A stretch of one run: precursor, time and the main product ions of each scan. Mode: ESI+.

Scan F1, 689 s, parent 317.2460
mz[107.0830]=13
mz[123.0800]=14
mz[149.1367]=13
mz[165.0941]=19
mz[185.0269]=11
mz[191.1817]=10
mz[229.0455]=12
mz[246.8488]=12
mz[301.0511]=13
mz[317.2477]=100

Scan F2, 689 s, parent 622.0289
mz[227.9316]=5
mz[247.9355]=4
mz[252.0006]=4
mz[272.9361]=8
mz[288.9335]=4
mz[331.9550]=5
mz[477.9878]=4
mz[540.0132]=11
mz[618.4893]=5
mz[622.0284]=100

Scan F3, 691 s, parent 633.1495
mz[151.0419]=6
mz[190.9041]=6
mz[225.0477]=8
mz[285.0099]=6
mz[301.0602]=7
mz[371.0993]=9
mz[373.1019]=15
mz[630.3323]=7
mz[631.3402]=8
mz[633.1488]=100

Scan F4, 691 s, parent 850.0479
mz[104.1119]=5
mz[175.9914]=6
mz[184.0745]=60
mz[299.9225]=7
mz[675.9860]=6
mz[808.0016]=100
mz[809.0025]=12
mz[830.5599]=10
mz[847.6370]=6
mz[850.0500]=14

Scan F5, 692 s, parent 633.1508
mz[148.9742]=7
mz[223.0660]=12
mz[225.0473]=6
mz[254.0822]=8
mz[262.2523]=6
mz[355.0718]=8
mz[373.0965]=9
mz[429.1754]=7
mz[537.0928]=8
mz[633.1527]=100

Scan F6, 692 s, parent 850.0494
mz[125.0012]=10
mz[184.0742]=98
mz[227.9278]=5
mz[339.9418]=6
mz[543.9768]=7
mz[808.0045]=100
mz[808.9980]=15
mz[830.5746]=8
mz[831.5945]=12
mz[850.0485]=10

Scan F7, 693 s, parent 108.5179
mz[78.9981]=21
mz[86.0939]=19
mz[87.1118]=16
mz[88.0049]=18
mz[89.0035]=25
mz[89.9518]=12
mz[97.0105]=100
mz[98.0125]=21
mz[100.0150]=19
mz[106.0161]=74

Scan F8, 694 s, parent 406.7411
mz[153.9926]=8
mz[171.1141]=10
mz[184.0739]=100
mz[217.0840]=9
mz[262.2512]=19
mz[263.2600]=12
mz[264.2635]=23
mz[333.2218]=8
mz[338.1141]=12
mz[405.1881]=8

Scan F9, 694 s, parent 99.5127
mz[78.9988]=12
mz[79.9967]=6
mz[83.9983]=2
mz[88.0048]=54
mz[89.0020]=12
mz[97.0099]=100
mz[98.0071]=16

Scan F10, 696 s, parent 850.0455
mz[124.9993]=6
mz[184.0737]=100
mz[185.0777]=6
mz[319.9263]=6
mz[807.9964]=50
mz[809.0068]=18
mz[830.5748]=10
mz[846.6646]=5
mz[847.6303]=6
mz[850.0534]=7

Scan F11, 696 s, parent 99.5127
mz[76.9324]=3
mz[78.9991]=6
mz[79.9979]=7
mz[88.0053]=87
mz[88.0384]=3
mz[89.0040]=18
mz[93.0008]=4
mz[97.0099]=100
mz[97.0534]=2
mz[98.0068]=48

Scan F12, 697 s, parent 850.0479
mz[184.0739]=100
mz[185.0779]=11
mz[212.9109]=5
mz[275.9675]=5
mz[471.9906]=5
mz[808.0002]=54
mz[809.0185]=7
mz[830.5759]=10
mz[832.5869]=7
mz[850.0399]=6

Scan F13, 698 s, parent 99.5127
mz[78.9988]=16
mz[79.9973]=5
mz[83.9984]=17
mz[88.0044]=90
mz[89.0021]=12
mz[93.0036]=4
mz[97.0098]=100
mz[98.0083]=24

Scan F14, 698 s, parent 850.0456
mz[86.0977]=8
mz[184.0727]=100
mz[185.0769]=17
mz[319.9242]=5
mz[395.0893]=5
mz[675.9995]=8
mz[807.9991]=97
mz[809.0012]=16
mz[832.5790]=8
mz[850.0455]=15

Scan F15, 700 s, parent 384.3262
mz[122.0659]=20
mz[125.0004]=23
mz[157.0802]=20
mz[161.9678]=15
mz[165.1236]=17
mz[184.0740]=100
mz[237.0797]=21
mz[361.8292]=26
mz[379.8468]=16
mz[384.3239]=21

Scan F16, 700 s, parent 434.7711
mz[86.0966]=26
mz[140.9846]=7
mz[142.9996]=8
mz[184.0747]=100
mz[191.0388]=11
mz[211.0309]=13
mz[363.1786]=7
mz[406.7467]=7
mz[427.2926]=7
mz[433.2583]=18

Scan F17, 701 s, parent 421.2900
mz[86.0951]=14
mz[140.9937]=12
mz[163.0134]=9
mz[170.9962]=9
mz[184.0735]=100
mz[193.0495]=9
mz[195.0721]=13
mz[221.0677]=8
mz[255.0032]=9
mz[421.2881]=27

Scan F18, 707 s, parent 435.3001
mz[125.0009]=13
mz[163.0105]=13
mz[184.0733]=100
mz[185.0076]=14
mz[361.1687]=13
mz[424.8016]=19
mz[425.2957]=13
mz[426.2979]=19
mz[433.2581]=14
mz[435.3019]=37

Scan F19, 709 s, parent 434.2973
mz[86.0982]=25
mz[125.0020]=16
mz[148.9894]=13
mz[163.0209]=12
mz[184.0733]=100
mz[217.0280]=15
mz[361.1833]=14
mz[425.2957]=15
mz[425.7658]=12
mz[434.2926]=21

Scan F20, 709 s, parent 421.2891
mz[86.0952]=19
mz[184.0718]=100
mz[185.0759]=24
mz[236.2306]=15
mz[337.1693]=27
mz[364.1555]=14
mz[412.2856]=36
mz[413.2802]=34
mz[413.7809]=24
mz[421.2888]=62

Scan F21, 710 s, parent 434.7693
mz[86.0986]=13
mz[124.9993]=15
mz[140.9865]=9
mz[154.9969]=8
mz[163.0162]=18
mz[184.0740]=100
mz[185.0755]=12
mz[264.2656]=18
mz[361.1643]=11
mz[433.2566]=9

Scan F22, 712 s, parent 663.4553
mz[251.0463]=51
mz[327.0767]=51
mz[328.0858]=24
mz[383.1443]=43
mz[439.2070]=40
mz[495.2600]=96
mz[497.2695]=25
mz[551.3369]=23
mz[607.3962]=32
mz[663.4617]=100

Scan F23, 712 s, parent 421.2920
mz[86.0992]=16
mz[124.9988]=15
mz[184.0737]=100
mz[225.0397]=14
mz[251.1284]=21
mz[260.2367]=14
mz[337.1645]=29
mz[362.2165]=13
mz[412.2851]=22
mz[421.2940]=32

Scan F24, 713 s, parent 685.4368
mz[184.0733]=12
mz[189.1699]=9
mz[213.8762]=9
mz[286.2596]=8
mz[287.1530]=9
mz[359.0299]=9
mz[360.0365]=17
mz[377.1994]=10
mz[553.2955]=8
mz[685.4360]=100

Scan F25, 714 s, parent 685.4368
mz[82.9497]=7
mz[83.0847]=8
mz[182.1308]=9
mz[184.0737]=29
mz[204.0874]=8
mz[211.0789]=7
mz[314.9506]=7
mz[338.2865]=9
mz[358.9340]=7
mz[685.4394]=100

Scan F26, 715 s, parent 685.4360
mz[153.0615]=6
mz[184.0752]=11
mz[223.0656]=8
mz[227.0371]=7
mz[359.0272]=9
mz[431.0909]=5
mz[446.1146]=5
mz[646.5681]=6
mz[670.6315]=5
mz[685.4357]=100

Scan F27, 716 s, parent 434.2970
mz[124.9981]=15
mz[163.0102]=8
mz[167.0345]=7
mz[184.0742]=100
mz[185.0773]=12
mz[262.2533]=8
mz[361.1729]=9
mz[425.7979]=16
mz[426.7966]=7
mz[434.3022]=14

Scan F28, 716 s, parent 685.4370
mz[184.0728]=11
mz[189.1660]=4
mz[236.2379]=4
mz[261.2569]=4
mz[263.2024]=5
mz[299.0553]=5
mz[371.1006]=8
mz[457.1009]=4
mz[547.1048]=4
mz[685.4387]=100

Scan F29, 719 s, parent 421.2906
mz[86.0959]=32
mz[125.0038]=11
mz[170.9949]=12
mz[184.0734]=100
mz[208.0798]=11
mz[251.1237]=16
mz[339.1720]=10
mz[411.2681]=14
mz[419.2540]=14
mz[421.2925]=27

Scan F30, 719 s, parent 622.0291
mz[184.0770]=4
mz[272.9344]=4
mz[274.9324]=4
mz[478.0014]=6
mz[540.0066]=11
mz[558.0101]=5
mz[619.4880]=22
mz[620.4275]=5
mz[620.4946]=14
mz[622.0311]=100

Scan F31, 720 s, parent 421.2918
mz[124.9990]=23
mz[163.0149]=11
mz[166.0652]=11
mz[184.0736]=100
mz[185.0778]=9
mz[207.0426]=10
mz[236.0681]=10
mz[337.1701]=12
mz[412.2794]=17
mz[412.7856]=20

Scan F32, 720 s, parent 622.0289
mz[245.9369]=4
mz[247.9325]=4
mz[290.9258]=4
mz[331.9587]=4
mz[339.2451]=5
mz[539.9982]=6
mz[619.4947]=24
mz[620.4127]=4
mz[620.4923]=11
mz[622.0312]=100

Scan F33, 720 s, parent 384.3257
mz[119.0861]=16
mz[133.9693]=16
mz[161.9745]=20
mz[184.0498]=17
mz[184.0723]=100
mz[185.0813]=16
mz[201.0076]=17
mz[262.2127]=15
mz[343.8151]=17
mz[381.9170]=22

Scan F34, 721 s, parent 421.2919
mz[86.0974]=28
mz[109.1024]=24
mz[125.0029]=26
mz[184.0721]=100
mz[185.0781]=24
mz[251.1204]=23
mz[264.2691]=21
mz[412.7726]=20
mz[413.2781]=22
mz[421.2950]=26

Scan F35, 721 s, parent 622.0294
mz[267.9448]=3
mz[274.9282]=3
mz[331.9568]=4
mz[339.2528]=5
mz[477.9902]=4
mz[540.0049]=8
mz[558.0164]=4
mz[619.4855]=25
mz[620.5029]=5
mz[622.0297]=100

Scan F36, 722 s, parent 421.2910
mz[165.0183]=18
mz[181.0550]=13
mz[184.0735]=100
mz[185.0828]=12
mz[189.0114]=21
mz[251.1279]=17
mz[337.1627]=17
mz[338.1751]=13
mz[411.7529]=12
mz[421.2907]=44

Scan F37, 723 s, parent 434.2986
mz[86.0969]=18
mz[164.9879]=12
mz[184.0747]=100
mz[262.2472]=8
mz[264.2744]=15
mz[361.1770]=11
mz[363.1745]=9
mz[425.2893]=14
mz[426.3064]=15
mz[434.3029]=32

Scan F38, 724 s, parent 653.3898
mz[126.0247]=9
mz[148.9806]=9
mz[246.0431]=7
mz[352.1860]=8
mz[374.1973]=13
mz[386.7021]=8
mz[391.1965]=17
mz[402.3596]=9
mz[582.3086]=9
mz[653.3865]=100

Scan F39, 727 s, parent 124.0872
mz[116.9726]=12
mz[124.0871]=100

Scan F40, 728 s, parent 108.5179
mz[78.9985]=23
mz[84.9930]=17
mz[89.0007]=25
mz[96.9859]=22
mz[97.0101]=100
mz[98.0152]=35
mz[99.0038]=17
mz[105.9982]=17
mz[106.0130]=20
mz[107.0145]=17

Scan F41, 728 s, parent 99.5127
mz[78.9976]=9
mz[79.9972]=4
mz[80.9393]=3
mz[83.9973]=13
mz[88.0045]=67
mz[89.0038]=9
mz[97.0101]=100
mz[98.0088]=19

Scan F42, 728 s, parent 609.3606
mz[109.1025]=19
mz[158.9535]=16
mz[164.0775]=16
mz[175.1473]=18
mz[272.1236]=16
mz[349.8550]=16
mz[469.2512]=15
mz[536.3187]=15
mz[607.2937]=15
mz[609.3644]=100

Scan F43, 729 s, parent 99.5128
mz[78.9994]=19
mz[87.9814]=4
mz[88.0039]=39
mz[89.0025]=16
mz[89.0553]=4
mz[97.0099]=100
mz[97.0750]=2
mz[98.0072]=26

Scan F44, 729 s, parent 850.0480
mz[86.0958]=11
mz[167.9416]=5
mz[184.0732]=81
mz[185.0787]=8
mz[228.9115]=5
mz[583.9742]=6
mz[675.9922]=11
mz[808.0070]=100
mz[809.0054]=17
mz[850.0448]=16

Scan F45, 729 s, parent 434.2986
mz[86.0954]=13
mz[124.9995]=15
mz[136.9863]=9
mz[163.0135]=13
mz[179.0017]=9
mz[184.0740]=100
mz[189.0071]=8
mz[415.2961]=18
mz[425.2901]=8
mz[434.3028]=25

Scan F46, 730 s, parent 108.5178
mz[88.0041]=17
mz[97.0121]=100
mz[106.0168]=28

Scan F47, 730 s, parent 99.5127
mz[78.9785]=5
mz[79.0008]=13
mz[83.9967]=9
mz[88.0048]=58
mz[89.0022]=16
mz[90.0042]=3
mz[97.0092]=100
mz[97.9499]=4
mz[98.0074]=31

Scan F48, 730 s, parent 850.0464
mz[184.0745]=100
mz[245.9330]=7
mz[329.9742]=7
mz[675.9822]=11
mz[808.0035]=92
mz[809.0024]=21
mz[846.5721]=7
mz[846.6086]=7
mz[847.6481]=9
mz[850.0442]=30

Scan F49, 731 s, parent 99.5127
mz[76.9321]=3
mz[78.9991]=15
mz[81.0335]=4
mz[83.9958]=7
mz[88.0052]=71
mz[89.0026]=25
mz[93.0025]=11
mz[97.0098]=100
mz[97.9638]=3
mz[98.0086]=25

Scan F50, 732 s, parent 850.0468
mz[184.0737]=99
mz[227.9296]=8
mz[319.9353]=6
mz[675.9759]=8
mz[694.0031]=7
mz[808.0013]=100
mz[809.0027]=21
mz[814.6227]=7
mz[833.6022]=6
mz[850.0491]=22

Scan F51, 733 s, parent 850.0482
mz[184.0728]=96
mz[228.9148]=11
mz[245.9358]=9
mz[246.9137]=8
mz[675.9744]=9
mz[808.0038]=100
mz[809.0042]=19
mz[832.5848]=8
mz[846.6355]=8
mz[847.6269]=8

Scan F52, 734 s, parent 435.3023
mz[109.1011]=10
mz[184.0742]=100
mz[185.0768]=11
mz[191.0106]=14
mz[264.2677]=14
mz[359.7005]=10
mz[363.1751]=12
mz[426.3044]=17
mz[433.2609]=32
mz[435.3043]=16

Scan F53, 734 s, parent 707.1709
mz[184.0724]=54
mz[185.0713]=8
mz[268.9969]=10
mz[300.0660]=7
mz[371.0989]=14
mz[373.1049]=11
mz[663.4682]=9
mz[703.5679]=15
mz[704.5644]=10
mz[707.1705]=100

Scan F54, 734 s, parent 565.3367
mz[133.0911]=7
mz[179.0676]=6
mz[184.0741]=14
mz[265.2727]=6
mz[310.3059]=10
mz[359.1721]=6
mz[384.3200]=7
mz[428.3032]=6
mz[502.1842]=7
mz[565.3376]=100

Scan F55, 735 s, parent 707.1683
mz[167.0555]=7
mz[184.0767]=21
mz[299.0632]=13
mz[301.0599]=7
mz[357.0700]=8
mz[359.0302]=10
mz[371.1101]=12
mz[447.1200]=8
mz[449.1157]=7
mz[707.1695]=100

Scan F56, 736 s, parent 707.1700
mz[184.0757]=45
mz[197.0802]=7
mz[225.0430]=8
mz[268.0102]=6
mz[287.0034]=9
mz[357.0680]=9
mz[362.0306]=7
mz[373.0937]=8
mz[703.5728]=10
mz[707.1647]=100

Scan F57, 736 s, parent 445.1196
mz[134.9947]=22
mz[139.0780]=23
mz[161.0943]=21
mz[174.9911]=19
mz[184.0748]=100
mz[189.0058]=21
mz[205.0373]=20
mz[255.0841]=19
mz[413.2950]=29
mz[443.3007]=37

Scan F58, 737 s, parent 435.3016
mz[86.0962]=12
mz[184.0745]=100
mz[195.0667]=7
mz[250.0777]=10
mz[258.0128]=9
mz[262.2568]=8
mz[364.1913]=8
mz[424.2999]=14
mz[426.7979]=9
mz[433.2593]=21

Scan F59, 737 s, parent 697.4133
mz[125.0024]=9
mz[142.9525]=5
mz[179.1036]=6
mz[183.0632]=8
mz[184.0749]=100
mz[197.1185]=6
mz[281.0466]=7
mz[359.0182]=6
mz[594.1339]=6
mz[697.4106]=96

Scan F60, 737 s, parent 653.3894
mz[177.9854]=8
mz[209.0275]=5
mz[219.1449]=6
mz[276.0845]=5
mz[314.9297]=5
mz[331.3623]=7
mz[378.1813]=5
mz[391.1953]=7
mz[430.2030]=8
mz[653.3843]=100

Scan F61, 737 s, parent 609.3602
mz[80.9482]=5
mz[83.0903]=6
mz[156.9759]=5
mz[181.1379]=6
mz[184.0716]=11
mz[360.1718]=7
mz[360.9589]=6
mz[364.6916]=6
mz[550.6911]=7
mz[609.3583]=100

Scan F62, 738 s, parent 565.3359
mz[89.0632]=5
mz[262.2581]=6
mz[282.2790]=8
mz[296.9727]=5
mz[310.3086]=11
mz[373.7436]=6
mz[373.9954]=7
mz[397.7344]=6
mz[563.3436]=5
mz[565.3356]=100

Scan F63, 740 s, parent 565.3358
mz[86.0967]=12
mz[109.1011]=7
mz[125.1335]=6
mz[184.0703]=9
mz[227.0923]=7
mz[246.0700]=9
mz[282.2734]=9
mz[310.3250]=8
mz[459.2440]=9
mz[565.3396]=100

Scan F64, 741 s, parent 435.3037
mz[124.9998]=24
mz[166.0616]=12
mz[184.0731]=100
mz[194.9992]=10
mz[208.0368]=10
mz[246.2294]=10
mz[363.1742]=12
mz[425.2873]=13
mz[433.2557]=16
mz[435.3058]=41

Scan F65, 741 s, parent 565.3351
mz[99.0836]=7
mz[170.9913]=6
mz[184.0731]=8
mz[209.0869]=6
mz[282.2854]=19
mz[310.3126]=6
mz[312.3257]=11
mz[493.2285]=6
mz[527.5026]=7
mz[565.3365]=100

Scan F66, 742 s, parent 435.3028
mz[86.0968]=11
mz[131.0019]=12
mz[184.0767]=100
mz[194.9974]=18
mz[262.2558]=17
mz[264.2718]=17
mz[358.6950]=18
mz[360.1877]=15
mz[433.1641]=10
mz[433.2626]=30

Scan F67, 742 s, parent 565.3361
mz[177.0008]=7
mz[189.1149]=7
mz[217.2035]=8
mz[259.9367]=8
mz[282.2788]=24
mz[284.2921]=7
mz[299.3052]=10
mz[310.3224]=9
mz[563.4158]=11
mz[565.3346]=100

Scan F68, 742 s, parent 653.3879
mz[101.0364]=6
mz[123.0469]=10
mz[124.9994]=7
mz[143.1489]=6
mz[179.0452]=6
mz[190.9073]=8
mz[304.9261]=6
mz[393.2648]=6
mz[584.2517]=6
mz[653.3880]=100

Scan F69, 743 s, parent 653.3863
mz[122.1089]=6
mz[123.0810]=8
mz[169.1605]=5
mz[173.0142]=6
mz[228.0627]=5
mz[235.1357]=5
mz[337.1725]=10
mz[383.2104]=5
mz[391.2180]=8
mz[653.3913]=100

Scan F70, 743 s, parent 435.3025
mz[86.0980]=12
mz[164.9791]=13
mz[174.9893]=10
mz[184.0722]=100
mz[264.2672]=25
mz[274.0040]=11
mz[424.2957]=16
mz[426.2994]=11
mz[433.2609]=32
mz[435.3051]=31

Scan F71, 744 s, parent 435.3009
mz[125.0011]=32
mz[164.9935]=10
mz[178.9995]=9
mz[184.0747]=100
mz[213.0037]=12
mz[221.0882]=11
mz[232.9901]=10
mz[426.2920]=19
mz[426.7950]=19
mz[433.2557]=50

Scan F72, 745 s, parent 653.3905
mz[184.0717]=12
mz[197.0476]=5
mz[219.1160]=6
mz[281.2979]=7
mz[282.2839]=5
mz[324.2941]=9
mz[439.1844]=6
mz[587.6423]=8
mz[607.5434]=5
mz[653.3867]=100

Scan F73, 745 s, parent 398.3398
mz[116.9646]=9
mz[182.1072]=10
mz[184.0739]=100
mz[262.2514]=16
mz[264.2665]=10
mz[283.1686]=9
mz[327.1508]=9
mz[328.2548]=10
mz[334.8237]=10
mz[379.3199]=14

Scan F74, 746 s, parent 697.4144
mz[147.1148]=5
mz[154.9840]=7
mz[155.0721]=7
mz[184.0742]=38
mz[271.1206]=9
mz[337.1706]=6
mz[347.1007]=6
mz[411.1791]=9
mz[425.2137]=5
mz[697.4180]=100

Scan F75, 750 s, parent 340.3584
mz[121.1018]=7
mz[125.0183]=7
mz[179.0968]=7
mz[193.1929]=7
mz[196.1219]=7
mz[243.0716]=7
mz[261.8976]=9
mz[297.1758]=9
mz[338.3395]=11
mz[340.3548]=100

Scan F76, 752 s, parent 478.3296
mz[123.1160]=77
mz[157.0174]=61
mz[288.8245]=63
mz[309.1032]=100
mz[320.1015]=68
mz[365.1692]=92
mz[375.9459]=92
mz[393.9463]=55
mz[471.1217]=60
mz[476.5586]=55

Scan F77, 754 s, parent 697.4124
mz[184.0727]=19
mz[264.2703]=30
mz[269.2372]=5
mz[271.1155]=7
mz[297.0986]=5
mz[315.1793]=6
mz[331.1361]=5
mz[682.5654]=7
mz[694.7198]=5
mz[697.4147]=100

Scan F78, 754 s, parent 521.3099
mz[184.0767]=6
mz[236.9930]=6
mz[253.0357]=12
mz[253.8903]=6
mz[274.2538]=6
mz[292.0377]=8
mz[421.2383]=9
mz[454.7738]=6
mz[519.2728]=10
mz[521.3084]=100

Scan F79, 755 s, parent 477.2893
mz[112.1256]=9
mz[155.0067]=7
mz[252.0531]=7
mz[253.0432]=32
mz[309.1093]=16
mz[365.1708]=46
mz[366.1650]=10
mz[421.2061]=9
mz[421.2397]=16
mz[477.2833]=100

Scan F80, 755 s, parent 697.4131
mz[176.9832]=4
mz[184.0737]=38
mz[264.2646]=20
mz[282.2849]=9
mz[502.4950]=6
mz[520.5096]=6
mz[521.5057]=5
mz[521.5298]=6
mz[683.5722]=5
mz[697.4163]=100

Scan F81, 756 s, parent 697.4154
mz[85.0643]=4
mz[125.0000]=6
mz[184.0713]=11
mz[252.2715]=4
mz[264.2683]=57
mz[520.5051]=17
mz[645.5915]=4
mz[682.5609]=17
mz[683.5699]=6
mz[697.4127]=100

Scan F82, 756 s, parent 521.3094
mz[167.0547]=5
mz[175.9878]=5
mz[184.0736]=5
mz[203.0277]=5
mz[259.1279]=7
mz[264.2704]=8
mz[271.0212]=6
mz[305.7628]=6
mz[323.1170]=5
mz[521.3073]=100

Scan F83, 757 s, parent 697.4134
mz[139.0698]=5
mz[180.0292]=5
mz[184.0719]=19
mz[264.2690]=57
mz[283.2751]=6
mz[344.9641]=4
mz[520.5076]=13
mz[521.5162]=8
mz[682.5585]=11
mz[697.4160]=100

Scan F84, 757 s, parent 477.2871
mz[124.0453]=10
mz[191.9607]=11
mz[202.0251]=10
mz[251.0482]=12
mz[363.1800]=11
mz[365.1652]=12
mz[366.1568]=19
mz[465.7201]=13
mz[475.4005]=10
mz[477.2813]=100

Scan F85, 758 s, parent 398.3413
mz[119.9574]=13
mz[184.0067]=13
mz[184.0728]=100
mz[214.1161]=14
mz[250.2526]=15
mz[262.2581]=22
mz[353.8421]=13
mz[375.2093]=14
mz[379.7525]=15
mz[380.2548]=13

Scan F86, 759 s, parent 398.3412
mz[82.0632]=10
mz[124.9993]=13
mz[141.9750]=8
mz[184.0747]=100
mz[186.0743]=9
mz[250.2543]=9
mz[262.2557]=35
mz[264.2674]=9
mz[333.8238]=13
mz[379.3171]=14

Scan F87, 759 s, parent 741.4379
mz[86.0967]=3
mz[97.0652]=4
mz[124.9995]=4
mz[184.0742]=100
mz[185.0779]=3
mz[299.0635]=3
mz[315.1418]=3
mz[355.0734]=4
mz[699.5463]=3
mz[741.4391]=19

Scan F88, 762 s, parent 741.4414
mz[86.0960]=7
mz[124.9984]=6
mz[167.0564]=5
mz[184.0732]=100
mz[185.0800]=5
mz[299.0570]=8
mz[300.0684]=3
mz[359.0341]=5
mz[603.5376]=4
mz[741.4453]=24

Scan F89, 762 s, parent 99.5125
mz[78.9973]=4
mz[79.9977]=4
mz[83.9902]=5
mz[88.0047]=57
mz[89.0030]=3
mz[96.9309]=3
mz[97.0093]=100
mz[97.9345]=3
mz[98.0087]=19

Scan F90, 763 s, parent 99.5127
mz[78.9973]=3
mz[88.0034]=34
mz[89.0043]=9
mz[97.0104]=100
mz[97.0680]=3
mz[98.0087]=18

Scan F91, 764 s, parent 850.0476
mz[125.0005]=7
mz[184.0742]=53
mz[185.0757]=7
mz[245.9373]=9
mz[675.9777]=8
mz[808.0001]=100
mz[809.0070]=20
mz[832.5914]=6
mz[847.6304]=6
mz[850.0568]=18

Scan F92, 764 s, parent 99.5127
mz[79.0013]=14
mz[88.0051]=57
mz[89.0043]=17
mz[92.9489]=4
mz[96.8853]=7
mz[97.0099]=100
mz[97.1163]=3

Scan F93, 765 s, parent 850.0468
mz[184.0731]=75
mz[339.9455]=5
mz[563.9576]=6
mz[575.5193]=6
mz[675.9785]=12
mz[808.0002]=100
mz[808.9954]=19
mz[832.5934]=7
mz[846.6205]=7
mz[850.0494]=14

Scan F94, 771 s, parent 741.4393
mz[147.0668]=9
mz[149.0472]=12
mz[184.0740]=100
mz[239.0968]=9
mz[281.0525]=10
mz[299.0636]=50
mz[301.0573]=9
mz[359.0348]=14
mz[429.0904]=11
mz[741.4376]=61

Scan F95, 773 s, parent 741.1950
mz[149.0446]=21
mz[167.0551]=29
mz[184.0735]=100
mz[239.0944]=16
mz[299.0625]=89
mz[300.0632]=20
mz[355.0689]=17
mz[359.0267]=36
mz[429.0815]=17
mz[503.1113]=19

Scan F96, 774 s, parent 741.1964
mz[149.0436]=23
mz[184.0742]=83
mz[225.0437]=27
mz[281.0538]=23
mz[299.0634]=100
mz[300.0588]=20
mz[355.0711]=28
mz[359.0298]=36
mz[429.0883]=30
mz[503.1061]=33

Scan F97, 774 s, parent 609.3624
mz[157.0653]=5
mz[185.1157]=4
mz[236.2441]=6
mz[282.8643]=5
mz[351.9435]=5
mz[423.7292]=5
mz[537.2592]=5
mz[577.5656]=5
mz[607.5422]=5
mz[609.3647]=100

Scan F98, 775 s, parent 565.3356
mz[118.0864]=3
mz[155.0329]=4
mz[194.1281]=3
mz[282.2762]=4
mz[283.2762]=3
mz[309.3232]=4
mz[310.3142]=6
mz[327.3379]=3
mz[520.4253]=4
mz[565.3354]=100

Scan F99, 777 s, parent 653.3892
mz[86.0971]=4
mz[141.0914]=4
mz[184.0725]=7
mz[199.0575]=4
mz[207.0344]=4
mz[337.1263]=5
mz[357.1615]=4
mz[632.6177]=4
mz[650.6534]=4
mz[653.3880]=100

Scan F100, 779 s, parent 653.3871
mz[98.0561]=4
mz[102.0934]=4
mz[147.1115]=4
mz[191.9724]=5
mz[208.9106]=5
mz[331.1319]=6
mz[463.4518]=4
mz[526.7349]=4
mz[589.5665]=4
mz[653.3867]=100

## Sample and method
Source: Homo sapiens
Acquired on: maXis 4G
Study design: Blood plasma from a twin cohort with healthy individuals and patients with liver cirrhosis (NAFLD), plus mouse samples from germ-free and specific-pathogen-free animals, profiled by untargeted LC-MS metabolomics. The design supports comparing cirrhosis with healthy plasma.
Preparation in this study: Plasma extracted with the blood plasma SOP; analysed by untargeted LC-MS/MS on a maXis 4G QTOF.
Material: blood plasma
Clinical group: healthy
Data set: Nobel twin study blood plasma
Keywords: blood, serum, twins, NAFLD, Cirrhosis
